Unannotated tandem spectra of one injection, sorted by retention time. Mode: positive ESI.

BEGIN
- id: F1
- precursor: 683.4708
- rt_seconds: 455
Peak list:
85.0999;16,
89.0616;17,
227.2001;44,
275.1076;60,
276.1573;15,
283.2605;39,
311.2920;31,
369.2238;23,
391.2634;24,
413.2528;25,
429.2451;42,
457.2744;409,
458.2806;86,
483.2857;13,
679.5215;14,
680.5248;25,
681.4853;34,
683.4685;1000
END

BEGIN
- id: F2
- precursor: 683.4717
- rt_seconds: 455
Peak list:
227.1977;49,
255.2320;31,
256.2359;39,
268.3045;17,
275.1102;33,
283.2660;23,
311.2990;17,
369.2246;28,
392.2641;22,
413.2477;22,
429.2369;38,
457.2771;328,
459.2738;18,
485.3055;32,
539.5185;19,
680.5153;18,
681.4926;32,
683.4690;1000
END

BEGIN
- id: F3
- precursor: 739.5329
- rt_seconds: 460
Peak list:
99.0783;10,
108.0837;6,
117.0897;12,
119.0848;8,
171.1353;21,
175.1301;6,
227.1988;26,
233.1730;6,
309.2807;6,
310.2733;12,
311.2911;6,
457.2834;10,
559.4630;6,
595.4167;8,
736.5042;6,
736.5743;7,
737.4706;6,
739.5329;1000
END

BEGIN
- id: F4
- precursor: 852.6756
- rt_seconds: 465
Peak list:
95.0867;9,
171.1375;149,
172.1382;8,
199.1672;9,
227.1996;188,
228.2058;27,
255.2307;198,
256.2392;30,
283.2599;7,
311.2934;113,
312.2984;29,
807.9979;26,
809.0025;10,
848.5820;15,
849.5840;10,
850.0565;8,
852.6788;1000
END

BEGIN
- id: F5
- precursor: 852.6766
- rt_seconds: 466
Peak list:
98.9812;8,
121.1007;15,
171.1384;52,
227.1997;171,
228.2027;32,
253.2186;9,
255.2309;181,
256.2342;51,
283.2636;17,
299.2617;8,
311.2945;34,
312.2964;12,
313.3018;7,
808.0036;25,
848.5756;21,
849.5755;15,
850.0587;8,
852.6780;1000
END

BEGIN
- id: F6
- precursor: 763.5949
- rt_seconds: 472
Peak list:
227.2000;978,
228.2039;142,
255.2314;1000,
256.2352;170,
257.2375;16,
299.2589;13
END

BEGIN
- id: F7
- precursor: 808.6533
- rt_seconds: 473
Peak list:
171.1377;67,
199.1701;6,
214.1611;5,
227.2009;185,
228.1999;22,
229.2159;5,
255.2317;195,
256.2350;29,
283.2614;22,
311.2924;62,
312.2974;18,
334.1727;9,
335.1695;6,
352.1754;15,
421.3282;5,
805.5652;11,
806.4841;6,
808.6519;1000
END

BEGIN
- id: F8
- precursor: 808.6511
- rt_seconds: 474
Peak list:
95.0863;7,
171.1351;17,
172.1411;6,
199.1680;16,
214.1434;6,
227.2007;189,
228.2051;11,
255.2299;189,
256.2360;37,
283.2624;24,
299.2515;6,
311.2922;21,
334.1619;18,
352.1736;26,
359.2844;6,
804.5658;7,
805.5589;17,
808.6511;1000
END

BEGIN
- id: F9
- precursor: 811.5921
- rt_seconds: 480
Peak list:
199.1702;32,
227.1985;46,
255.2332;12,
309.2750;17,
310.2812;12,
311.2941;12,
464.2711;10,
553.4100;16,
807.6311;30,
808.6481;94,
809.4713;12,
809.6489;1000,
811.5917;931
END

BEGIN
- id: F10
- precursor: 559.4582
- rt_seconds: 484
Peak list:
95.0841;11,
124.0868;35,
171.1388;56,
172.1423;15,
183.1732;11,
199.1696;151,
227.2000;1000,
228.2042;123,
229.2013;17,
255.2311;128,
256.2355;29,
270.2765;11,
283.2649;61,
538.5173;29,
539.5250;17,
556.5299;14
END

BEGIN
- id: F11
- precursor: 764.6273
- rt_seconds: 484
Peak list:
117.0886;10,
146.1121;13,
171.1359;16,
199.1326;17,
199.1670;71,
200.1716;23,
227.2010;118,
228.2062;9,
255.2320;261,
256.2344;34,
283.2631;30,
309.2803;35,
311.2976;11,
326.2604;10,
761.5127;16,
762.5305;10,
762.6077;11,
764.6270;1000
END

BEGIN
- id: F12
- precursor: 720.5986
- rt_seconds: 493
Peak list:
97.0996;12,
115.0701;15,
171.1411;16,
199.1705;53,
227.1996;134,
227.2462;13,
228.2057;23,
255.2316;120,
256.2337;46,
261.2253;13,
283.2617;48,
310.2740;12,
310.3055;14,
311.2921;15,
345.1807;15,
395.3922;22,
396.3961;15,
720.5977;1000
END

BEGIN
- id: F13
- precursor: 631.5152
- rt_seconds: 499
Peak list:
89.0610;11,
95.0879;10,
199.1744;17,
227.1998;1000,
228.2047;126,
255.2309;860,
256.2353;179,
283.2603;49
END

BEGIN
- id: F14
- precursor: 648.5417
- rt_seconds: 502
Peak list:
81.0709;15,
83.0853;14,
109.0989;13,
199.1674;54,
227.1993;1000,
228.2015;138,
229.2072;13,
255.2317;979,
256.2344;169,
257.2374;28,
283.2615;85,
284.2659;17,
425.2849;38,
453.3122;39,
645.4460;12,
648.5432;150
END

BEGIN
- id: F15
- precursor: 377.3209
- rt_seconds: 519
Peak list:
81.0729;597,
83.0856;591,
125.1357;545,
133.0984;390,
142.0753;363,
157.1027;831,
167.0789;279,
183.1141;844,
185.1287;403,
195.1173;675,
199.1472;331,
202.9029;273,
227.1233;363,
227.1987;727,
251.1755;760,
252.1829;1000,
253.1867;416,
266.2071;383
END

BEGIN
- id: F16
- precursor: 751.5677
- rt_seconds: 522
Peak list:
227.1999;32,
228.2028;11,
255.2333;12,
283.2627;13,
310.2828;13,
469.3052;12,
551.3932;5,
748.6304;193,
749.6337;88,
751.5698;1000
END

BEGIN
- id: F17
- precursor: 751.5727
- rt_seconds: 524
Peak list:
227.2006;15,
309.2790;7,
310.2873;5,
469.3086;8,
551.3928;6,
748.6270;26,
749.6311;16,
751.5716;1000
END

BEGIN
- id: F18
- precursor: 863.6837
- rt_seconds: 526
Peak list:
227.1999;964,
228.2036;136,
229.2058;19,
255.2310;335,
256.2354;65,
271.2229;15,
283.2620;289,
284.2670;30,
297.2813;13,
311.2936;1000,
312.2978;209,
313.2997;31,
355.3180;13,
359.2783;11
END

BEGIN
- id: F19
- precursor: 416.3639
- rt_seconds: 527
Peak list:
95.0866;16,
105.0488;15,
122.0719;22,
123.0781;29,
135.0792;15,
137.0594;20,
150.0668;66,
151.0751;818,
152.0796;106,
159.0797;15,
159.1190;16,
164.0828;21,
176.0816;21,
177.0912;78,
191.1085;161,
205.1207;50,
219.1371;32,
416.3647;1000
END

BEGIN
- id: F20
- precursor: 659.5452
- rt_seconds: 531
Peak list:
81.0706;15,
85.1015;17,
95.0856;17,
133.0839;12,
199.1730;37,
227.1995;1000,
228.2031;149,
255.2310;623,
256.2345;134,
283.2622;908,
284.2673;192,
285.2660;18,
299.2561;11,
311.2917;22
END

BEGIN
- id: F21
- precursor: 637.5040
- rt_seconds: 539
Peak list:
109.1017;10,
111.0831;7,
121.1003;21,
135.1137;12,
151.1498;7,
157.1256;7,
201.1620;10,
227.2041;13,
264.2650;9,
283.2640;10,
285.2650;10,
309.2764;16,
311.2921;7,
333.2015;9,
357.2745;46,
358.2778;13,
633.4640;8,
637.5014;1000
END

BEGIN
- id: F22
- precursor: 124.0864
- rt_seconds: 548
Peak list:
123.0914;257,
124.0864;1000
END

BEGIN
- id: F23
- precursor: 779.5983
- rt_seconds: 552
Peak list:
91.0556;8,
148.0585;9,
161.1352;10,
184.9670;8,
217.1987;11,
255.2350;20,
256.2393;11,
264.2057;9,
283.2649;7,
310.2776;11,
311.2969;18,
312.2856;7,
495.2746;7,
497.3462;17,
776.5292;10,
776.6620;87,
777.6708;50,
779.6003;1000
END

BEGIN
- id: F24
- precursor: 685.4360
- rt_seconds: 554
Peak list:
131.0775;9,
251.0437;12,
255.2314;22,
311.2917;46,
327.0815;12,
328.0839;13,
496.2669;10,
497.2667;14,
562.8810;11,
665.4604;15,
666.4628;18,
670.6780;12,
671.4017;17,
675.8337;12,
681.5950;10,
682.5443;11,
683.3889;11,
685.4395;1000
END

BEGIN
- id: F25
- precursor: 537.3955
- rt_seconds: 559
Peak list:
91.0034;17,
93.0590;22,
98.9800;15,
159.0873;16,
280.8732;21,
281.2899;139,
282.1577;18,
282.2783;438,
282.7819;20,
283.2823;106,
299.3038;105,
300.3066;28,
310.3146;27,
318.2267;16,
455.3072;16,
519.5249;32,
520.5137;26,
537.3969;1000
END

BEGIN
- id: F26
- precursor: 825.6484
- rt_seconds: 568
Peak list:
283.2622;21,
284.2667;12,
569.4126;6,
821.6915;6,
825.6453;1000
END

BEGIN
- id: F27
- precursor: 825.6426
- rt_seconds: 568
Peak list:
283.2632;15,
284.2690;10,
569.3964;10,
821.7060;7,
822.7057;6,
825.6446;1000
END

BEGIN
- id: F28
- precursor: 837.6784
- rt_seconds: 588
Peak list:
311.2913;5,
312.3000;17,
837.6797;1000
END

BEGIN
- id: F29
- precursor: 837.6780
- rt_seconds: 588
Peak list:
553.4210;6,
833.7338;6,
835.5872;7,
837.6790;1000
END

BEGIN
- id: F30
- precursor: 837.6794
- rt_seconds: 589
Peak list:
311.2868;10,
312.2957;9,
837.6802;1000
END

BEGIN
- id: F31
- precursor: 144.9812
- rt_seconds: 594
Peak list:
99.7369;148,
121.9664;1000,
123.9603;49,
144.9816;111
END

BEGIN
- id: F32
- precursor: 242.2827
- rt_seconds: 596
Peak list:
127.0534;165,
201.0924;83,
214.8581;124,
242.2855;1000
END

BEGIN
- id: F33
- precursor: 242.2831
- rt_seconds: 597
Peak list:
85.1048;149,
242.2852;1000
END

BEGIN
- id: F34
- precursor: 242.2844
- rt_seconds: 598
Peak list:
85.1002;308,
242.2823;1000
END

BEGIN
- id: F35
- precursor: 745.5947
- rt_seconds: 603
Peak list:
99.0793;14,
101.0997;8,
115.1159;8,
134.1018;9,
184.0708;9,
203.1830;9,
211.0952;7,
309.2809;19,
310.2889;29,
311.2938;8,
311.3232;9,
510.1492;9,
553.0980;7,
709.2563;7,
742.5674;15,
743.5491;33,
744.0444;30,
745.5945;1000
END

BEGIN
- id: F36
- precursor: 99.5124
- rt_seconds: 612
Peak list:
74.9382;39,
84.9454;62,
87.0013;90,
88.0031;234,
91.0008;99,
92.9485;52,
97.0096;1000,
98.0069;151
END

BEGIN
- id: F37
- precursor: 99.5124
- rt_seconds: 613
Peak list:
74.9372;147,
78.0023;73,
79.0019;102,
87.0054;167,
88.0048;95,
92.9525;65,
95.9492;45,
96.0111;71,
96.9888;74,
97.0099;1000,
98.0051;50
END

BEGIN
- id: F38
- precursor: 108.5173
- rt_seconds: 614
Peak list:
87.0040;310,
88.0041;524,
94.0135;241,
96.0075;559,
96.0538;76,
97.0094;283,
99.0936;179,
106.0133;1000
END

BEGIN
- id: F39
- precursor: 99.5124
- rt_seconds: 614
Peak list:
87.0063;112,
88.0041;888,
89.0032;119,
96.0092;600,
97.0102;1000,
97.0582;69,
97.1133;103,
98.0072;134
END

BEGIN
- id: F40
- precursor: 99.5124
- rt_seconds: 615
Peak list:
78.0014;26,
79.0154;18,
83.9974;22,
87.0052;217,
88.0036;395,
88.1150;21,
89.0036;35,
90.9436;15,
92.9486;57,
93.0033;18,
95.9362;17,
96.0101;241,
96.9800;16,
97.0090;1000,
97.0320;30,
98.0071;101
END

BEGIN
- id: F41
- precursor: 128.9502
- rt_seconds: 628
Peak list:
87.9438;41,
97.0102;134,
114.9700;782,
126.9544;76,
128.9482;1000
END

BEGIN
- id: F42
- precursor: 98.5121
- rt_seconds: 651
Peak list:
74.9546;60,
87.0037;1000,
87.0642;38,
90.9459;82,
95.0121;107,
95.0560;91,
96.0092;764,
96.0684;66
END

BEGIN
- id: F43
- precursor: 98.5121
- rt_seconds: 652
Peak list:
87.0030;801,
87.0660;178,
94.9913;164,
95.1204;151,
96.0096;1000
END

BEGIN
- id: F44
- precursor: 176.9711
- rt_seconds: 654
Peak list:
90.9463;283,
106.9938;138,
114.9708;1000,
126.9621;134,
128.9491;599,
132.9917;181,
134.9716;79,
135.9446;362,
136.9483;146,
146.9600;386,
150.0120;209,
153.0177;146,
153.9454;122,
157.9998;106,
158.9576;165,
160.9630;169,
162.9820;142,
176.9729;673
END

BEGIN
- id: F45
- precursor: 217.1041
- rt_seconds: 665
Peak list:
90.9691;83,
131.9722;141,
133.0869;105,
133.9279;83,
151.9405;256,
174.9522;72,
174.9932;134,
176.9901;94,
187.9388;94,
203.9305;162,
211.9295;87,
217.1027;1000
END

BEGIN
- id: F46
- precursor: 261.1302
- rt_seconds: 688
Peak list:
129.0501;103,
152.9915;112,
185.1211;100,
204.9434;46,
254.9434;70,
255.9091;79,
259.2042;64,
261.1272;1000
END

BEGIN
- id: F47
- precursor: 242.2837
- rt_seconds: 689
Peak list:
85.0976;118,
120.0812;112,
183.1097;78,
242.2851;1000
END

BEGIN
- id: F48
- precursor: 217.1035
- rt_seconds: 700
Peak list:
126.1148;84,
198.1828;86,
199.0969;46,
217.1031;1000
END

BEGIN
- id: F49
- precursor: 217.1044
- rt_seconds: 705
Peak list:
172.0905;84,
173.0824;108,
217.1024;1000
END

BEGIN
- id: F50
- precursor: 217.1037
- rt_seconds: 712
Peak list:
143.1065;141,
143.1814;34,
192.9151;128,
217.1029;1000
END

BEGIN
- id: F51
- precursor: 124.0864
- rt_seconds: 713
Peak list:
83.0624;149,
124.0864;1000
END

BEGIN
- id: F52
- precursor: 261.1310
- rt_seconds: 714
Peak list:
90.9722;101,
138.0526;113,
172.0899;154,
259.1266;162,
259.2785;77,
261.1275;1000
END

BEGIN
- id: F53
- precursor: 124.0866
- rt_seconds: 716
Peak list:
123.0944;169,
124.0853;1000
END

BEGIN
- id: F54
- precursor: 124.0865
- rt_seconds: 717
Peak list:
83.0612;110,
124.0866;1000
END

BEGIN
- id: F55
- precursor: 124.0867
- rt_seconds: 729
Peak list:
83.0591;54,
84.0453;59,
84.0547;81,
108.0556;105,
124.0883;1000
END

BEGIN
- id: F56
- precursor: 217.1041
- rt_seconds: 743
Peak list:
123.0805;210,
173.1113;205,
215.1204;91,
217.1047;1000
END

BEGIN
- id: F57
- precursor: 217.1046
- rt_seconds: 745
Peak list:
90.9758;164,
169.9476;115,
177.0966;115,
192.9571;106,
198.1824;146,
199.0928;49,
217.1040;1000
END

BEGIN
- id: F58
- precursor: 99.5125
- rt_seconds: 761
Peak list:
87.0040;771,
88.0055;525,
90.9494;91,
92.9474;75,
93.9282;124,
96.0087;1000,
97.0092;724
END

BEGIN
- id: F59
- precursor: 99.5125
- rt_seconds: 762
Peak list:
77.9971;24,
87.0042;885,
88.0067;194,
89.0013;115,
96.0096;727,
97.0098;1000,
98.0075;178
END

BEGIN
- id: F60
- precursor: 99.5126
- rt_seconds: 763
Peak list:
87.0046;779,
88.0041;138,
94.9422;40,
96.0095;1000,
97.0081;730,
98.0086;81
END

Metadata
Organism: Homo sapiens
MS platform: maXis
Preparation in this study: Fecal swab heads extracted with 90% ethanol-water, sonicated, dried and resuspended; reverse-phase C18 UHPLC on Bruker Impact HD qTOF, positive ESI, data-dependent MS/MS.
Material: feces (swab extract)
Extract: 90% ethanol-water
Dataset: AMG Veg 500 09222016
Keywords: fecal, American Gut, plant eaters
MassIVE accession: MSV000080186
